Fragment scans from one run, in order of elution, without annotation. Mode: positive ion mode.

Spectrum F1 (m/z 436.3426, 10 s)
mz[149.0234] = 100
mz[167.0359] = 14
mz[150.0282] = 13
mz[312.3712] = 4
mz[179.8638] = 3
mz[284.8048] = 3
mz[284.8434] = 3

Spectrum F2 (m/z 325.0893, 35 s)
mz[325.0891] = 100
mz[188.9273] = 13
mz[89.0610] = 12
mz[85.0297] = 11
mz[282.9337] = 9
mz[127.0398] = 8
mz[216.9820] = 5
mz[133.0872] = 5
mz[207.9713] = 4
mz[239.9979] = 3
mz[319.7719] = 3
mz[202.9669] = 3
mz[246.9540] = 3
mz[163.0411] = 3
mz[131.9319] = 3

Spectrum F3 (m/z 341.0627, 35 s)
mz[117.0913] = 100
mz[99.0815] = 10
mz[180.0652] = 10
mz[260.8689] = 6

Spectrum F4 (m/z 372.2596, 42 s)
mz[163.0389] = 100
mz[89.0611] = 24
mz[133.0877] = 19
mz[327.2078] = 14
mz[164.0450] = 13
mz[194.0470] = 12
mz[328.2078] = 4
mz[135.0452] = 4
mz[145.0300] = 3
mz[261.1318] = 3
mz[97.1005] = 3

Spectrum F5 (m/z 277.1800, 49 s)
mz[172.0968] = 100
mz[87.0446] = 51
mz[173.1002] = 11
mz[149.0236] = 8
mz[158.0834] = 5
mz[163.0406] = 2
mz[158.9984] = 2

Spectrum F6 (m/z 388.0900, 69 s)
mz[163.0390] = 100
mz[155.0704] = 27
mz[89.0603] = 14
mz[164.0427] = 12
mz[133.0877] = 8
mz[145.0303] = 7
mz[173.0831] = 7
mz[135.0455] = 6
mz[217.1092] = 3
mz[111.0458] = 3
mz[371.2343] = 2
mz[177.1140] = 2

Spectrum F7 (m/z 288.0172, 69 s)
mz[200.9844] = 100
mz[181.9899] = 63
mz[158.9742] = 29
mz[267.0385] = 26
mz[242.0108] = 24
mz[249.0291] = 22
mz[224.0006] = 21
mz[265.0044] = 17
mz[163.0413] = 15
mz[176.9869] = 15
mz[218.9985] = 14
mz[150.9932] = 13
mz[202.9883] = 12
mz[90.9777] = 11
mz[200.0036] = 11
mz[165.9960] = 7
mz[285.0519] = 7
mz[288.0191] = 6
mz[155.9761] = 6
mz[161.0136] = 5
mz[132.9594] = 5
mz[143.0030] = 5
mz[272.0492] = 5
mz[267.0044] = 5
mz[182.9945] = 4
mz[150.9703] = 4
mz[220.9363] = 4
mz[169.0036] = 4

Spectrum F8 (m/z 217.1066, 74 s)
mz[155.0703] = 100
mz[217.1060] = 98
mz[194.9436] = 92
mz[163.0391] = 71
mz[111.0443] = 63
mz[173.0809] = 53
mz[157.0262] = 43
mz[172.9537] = 33
mz[178.0525] = 21
mz[129.0566] = 20
mz[101.0612] = 20
mz[161.0144] = 18
mz[87.0456] = 18
mz[83.0505] = 17
mz[143.0035] = 15
mz[144.0828] = 15
mz[158.0832] = 13
mz[98.9765] = 8
mz[212.9564] = 8
mz[135.0454] = 8
mz[193.9494] = 8
mz[195.9450] = 8
mz[190.9667] = 7
mz[145.0296] = 7
mz[158.9983] = 7
mz[86.0611] = 6
mz[199.0989] = 6
mz[117.0344] = 5

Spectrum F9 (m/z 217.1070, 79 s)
mz[217.1059] = 100
mz[155.0724] = 90
mz[194.9438] = 76
mz[173.0809] = 46
mz[157.0261] = 45
mz[178.0501] = 39
mz[111.0457] = 34
mz[163.0390] = 33
mz[172.9542] = 25
mz[101.0612] = 22
mz[129.0550] = 21
mz[83.0505] = 18
mz[87.0454] = 15
mz[177.0095] = 13
mz[158.0314] = 13
mz[158.0831] = 12
mz[156.0755] = 11
mz[86.0613] = 6
mz[98.9767] = 6
mz[158.9984] = 6
mz[199.0986] = 6
mz[174.0864] = 6
mz[127.0767] = 5
mz[190.9525] = 5
mz[144.0821] = 5
mz[212.9569] = 5
mz[145.0297] = 5
mz[84.9607] = 5

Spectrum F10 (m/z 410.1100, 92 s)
mz[410.1057] = 100
mz[248.0569] = 34
mz[185.0438] = 9
mz[203.0553] = 7
mz[218.8222] = 4
mz[177.0559] = 4
mz[305.0580] = 4
mz[266.9848] = 3

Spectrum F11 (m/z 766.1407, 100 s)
mz[185.0421] = 100
mz[396.0904] = 99
mz[231.0475] = 58
mz[397.0948] = 26
mz[231.0117] = 24
mz[163.0409] = 21
mz[203.0561] = 15
mz[194.0477] = 12
mz[393.0497] = 8
mz[379.0899] = 7
mz[212.0579] = 6
mz[417.0522] = 5
mz[312.0417] = 5
mz[490.2680] = 4
mz[166.0520] = 4
mz[518.8270] = 4
mz[395.0480] = 4
mz[682.2816] = 4
mz[361.9056] = 4
mz[420.3934] = 3
mz[135.8952] = 3

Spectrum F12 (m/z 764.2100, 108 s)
mz[194.0448] = 100
mz[185.0421] = 91
mz[396.0907] = 87
mz[166.0499] = 86
mz[231.0473] = 62
mz[212.0553] = 62
mz[397.0947] = 21
mz[203.0526] = 20
mz[410.1150] = 15
mz[167.0559] = 11
mz[177.0567] = 11
mz[195.0510] = 10
mz[163.0406] = 8
mz[586.0988] = 5
mz[213.0601] = 4
mz[380.1009] = 4
mz[186.0481] = 4
mz[411.1180] = 4
mz[145.0296] = 3
mz[138.0562] = 3
mz[410.0662] = 3
mz[152.0142] = 2
mz[255.1755] = 2

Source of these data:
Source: Zea mays
Mass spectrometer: Q-Exactive
Health: healthy
Method: Q-Exactive LC-MS/MS
Study: 3D-Maize I
